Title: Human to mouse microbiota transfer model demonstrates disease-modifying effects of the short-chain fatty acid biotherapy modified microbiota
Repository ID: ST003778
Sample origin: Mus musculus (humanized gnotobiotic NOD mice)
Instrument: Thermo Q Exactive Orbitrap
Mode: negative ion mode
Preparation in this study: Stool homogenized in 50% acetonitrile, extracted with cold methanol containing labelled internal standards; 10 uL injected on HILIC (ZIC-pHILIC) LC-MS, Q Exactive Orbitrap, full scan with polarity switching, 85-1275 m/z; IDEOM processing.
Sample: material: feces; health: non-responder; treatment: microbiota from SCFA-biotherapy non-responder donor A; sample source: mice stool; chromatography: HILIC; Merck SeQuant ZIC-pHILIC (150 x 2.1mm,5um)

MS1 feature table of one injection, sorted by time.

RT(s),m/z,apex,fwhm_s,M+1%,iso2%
497,258.0442,4.6e5,15,-,-
497,271.0945,4.5e5,30,-,-
497,248.1142,2.7e5,9,-,-
497,279.1354,2.4e5,40,-,-
497,395.1485,2.3e5,7,-,-
497,253.2174,2.3e5,8,-,-
498,333.1343,1.8e6,17,27,-
498,399.0810,8.7e5,17,-,-
498,276.1099,5.8e5,23,-,-
498,260.0768,5.3e5,22,-,-
498,379.1771,5.0e5,34,-,-
498,267.0181,4.4e5,15,-,-
498,247.0282,4.1e5,44,-,-
498,168.0302,3.5e5,37,-,-
498,317.1149,2.5e5,6,-,-
498,282.0619,2.5e5,29,-,-
498,402.1664,2.1e5,9,-,-
498,186.0771,1.8e6,76,-,-
498,288.0809,4.2e5,19,-,-
498,163.0071,3.5e5,12,-,-
498,236.0234,3.1e5,17,-,-
498,265.1448,3.0e5,20,-,-
498,367.1251,2.5e5,9,-,-
498,284.1259,2.4e5,19,-,-
498,403.1228,2.2e5,11,-,-
499,350.1843,5.3e5,16,-,-
499,378.1787,3.6e5,18,-,-
499,315.1555,3.1e5,16,-,-
499,235.0717,2.5e5,5,-,-
499,257.0785,2.5e5,36,-,-
499,372.2146,2.3e5,7,-,-
499,109.0294,2.3e5,14,-,-
499,314.0879,2.2e5,15,-,-
499,205.0508,2.2e5,6,-,-
499,343.0827,2.0e5,5,-,-
500,218.1033,2.4e6,42,-,-
500,160.0615,1.0e6,35,-,-
500,487.3060,2.7e5,21,-,-
500,136.0404,2.4e5,10,-,-
500,358.1985,2.2e5,9,-,-
500,366.2018,2.0e5,18,-,-
501,158.0458,4.4e5,45,-,-
501,317.0854,2.2e5,20,-,-
502,295.1301,1.9e6,86,-,-
502,235.0872,3.4e5,7,-,-
502,308.1145,3.3e5,7,-,-
502,126.0672,3.3e5,10,-,-
502,323.0541,2.8e5,15,-,-
502,227.1038,2.5e5,16,-,-
502,278.1150,2.5e5,22,-,-
502,125.0356,2.2e5,17,-,-
502,157.1234,2.1e5,5,-,-
503,233.0126,5.8e5,15,-,-
503,103.0400,4.1e5,17,-,-
503,155.0713,3.7e5,37,-,-
503,281.1139,2.5e5,16,-,-
503,227.0928,2.0e5,5,-,-
504,256.0661,2.5e5,20,-,-
505,183.0300,6.3e5,25,-,-
505,350.0715,4.8e5,17,-,-
505,517.1337,4.5e5,26,-,-
505,277.1191,2.5e5,21,-,-
505,169.0142,2.5e5,15,-,-
505,377.1344,2.1e5,19,-,-
505,131.0349,2.0e5,11,-,-
506,289.0646,4.1e5,22,-,-
506,178.0409,4.1e5,11,-,-
506,185.0649,2.9e5,18,-,-
506,253.0831,2.9e5,32,-,-
506,219.1067,2.7e5,33,-,-
506,201.0880,2.2e5,7,-,-
507,399.1023,1.8e6,14,18,-
507,216.0511,1.5e6,20,-,-
507,280.1185,2.9e5,36,-,-
507,253.0369,2.6e5,24,-,-
507,167.0462,2.6e5,16,-,-
507,247.0396,2.3e5,5,-,-
508,186.0408,4.5e5,27,-,-
508,233.0238,2.3e5,8,-,-
508,576.3131,2.0e5,5,-,-
509,283.0642,1.4e6,24,-,-
509,126.9528,3.3e5,16,-,-
509,414.1405,2.6e5,34,-,-
509,208.0286,2.2e5,10,-,-
509,327.0715,2.1e5,17,-,-
509,215.1290,2.0e5,7,-,-
509,136.9913,7.9e5,13,-,-
509,243.1074,2.4e5,16,-,-
510,190.0726,9.0e5,26,-,-
510,220.0283,6.3e5,16,-,-
510,401.1074,2.7e5,48,-,-
510,303.1087,2.5e5,13,-,-
510,519.1368,2.2e5,7,-,-
511,192.0666,1.2e6,16,-,-
511,383.1274,1.1e6,34,39,-
511,298.1064,7.6e5,25,-,-
511,208.0616,7.0e5,25,-,-
511,399.5841,3.6e5,15,-,-
511,139.0513,3.4e5,28,-,-
511,579.1345,3.1e5,30,-,-
